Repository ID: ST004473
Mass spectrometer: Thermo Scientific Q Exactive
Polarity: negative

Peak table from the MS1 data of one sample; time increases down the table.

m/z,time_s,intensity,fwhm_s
606.994,410,1.2e5,31
587.329,410,1.2e5,26
928.341,410,1.0e5,21
731.002,410,9.7e4,16
781.676,410,9.5e4,53
675.003,410,9.3e4,33
221.041,410,8.6e4,46
392.319,410,8.3e4,50
695.001,410,7.3e4,66
787.665,410,7.1e4,14
839.670,410,6.9e4,24
179.035,410,5.9e4,11
555.322,410,5.9e4,7
234.981,410,5.2e4,9
733.997,410,4.4e4,32
493.485,411,1.4e5,23
604.332,411,9.6e4,13
764.673,411,9.2e4,53
622.666,411,7.8e4,13
330.980,411,6.8e4,64
241.031,413,1.7e5,16
481.323,414,1.9e5,44
640.333,414,1.6e5,23
980.012,414,1.1e5,31
661.329,414,1.0e5,21
483.320,414,8.3e4,54
391.653,414,7.0e4,47
430.317,414,6.7e4,53
943.514,414,6.0e4,13
661.994,414,6.0e4,10
465.652,414,5.8e4,19
428.320,416,2.6e5,57
783.672,416,2.2e5,24
553.991,416,1.9e5,26
426.323,416,1.9e5,52
692.671,416,1.9e5,57
732.001,416,1.6e5,21
568.996,416,1.4e5,56
800.674,416,1.3e5,19
425.657,416,1.3e5,27
411.318,416,1.1e5,19
482.654,416,1.1e5,50
605.663,416,1.0e5,33
567.000,416,6.9e4,13
639.001,416,6.7e4,20
233.950,416,4.5e4,11
237.003,416,4.5e4,11
693.336,417,4.0e5,21
426.988,417,3.9e5,16
552.659,417,3.6e5,21
496.994,417,3.6e5,37
785.003,417,3.5e5,17
385.482,417,3.4e5,40
427.654,417,3.4e5,23
838.672,417,3.3e5,33
500.988,417,3.2e5,17
516.658,417,2.9e5,49
551.994,417,2.8e5,43
444.656,417,2.7e5,50
551.328,417,2.4e5,24
300.984,417,2.3e5,44
658.667,417,2.2e5,13
872.676,417,2.1e5,9
446.653,417,2.1e5,33
944.012,417,2.0e5,31
803.336,417,2.0e5,7
304.978,417,2.0e5,26
479.992,417,1.9e5,29
677.000,417,1.9e5,17
767.336,417,1.9e5,10
730.004,417,1.9e5,16
481.989,417,1.9e5,43
625.994,417,1.9e5,99
874.007,417,1.8e5,29
480.657,417,1.7e5,52
405.992,417,1.7e5,49
406.991,417,1.7e5,30
550.663,417,1.7e5,43
463.655,417,1.7e5,16
800.008,417,1.6e5,30
766.669,417,1.6e5,17
782.340,417,1.5e5,41
569.995,417,1.5e5,43
659.998,417,1.5e5,40
386.480,417,1.4e5,10
594.499,417,1.4e5,72
443.325,417,1.4e5,7
459.994,417,1.4e5,57
333.477,417,1.4e5,43
464.321,417,1.3e5,16
658.001,417,1.3e5,49
433.492,417,1.3e5,29
872.010,417,1.3e5,39
786.335,417,1.3e5,24
604.997,417,1.3e5,21
925.679,417,1.2e5,19
554.657,417,1.2e5,21
571.992,417,1.2e5,51
804.002,417,1.2e5,10
408.655,417,1.1e5,21
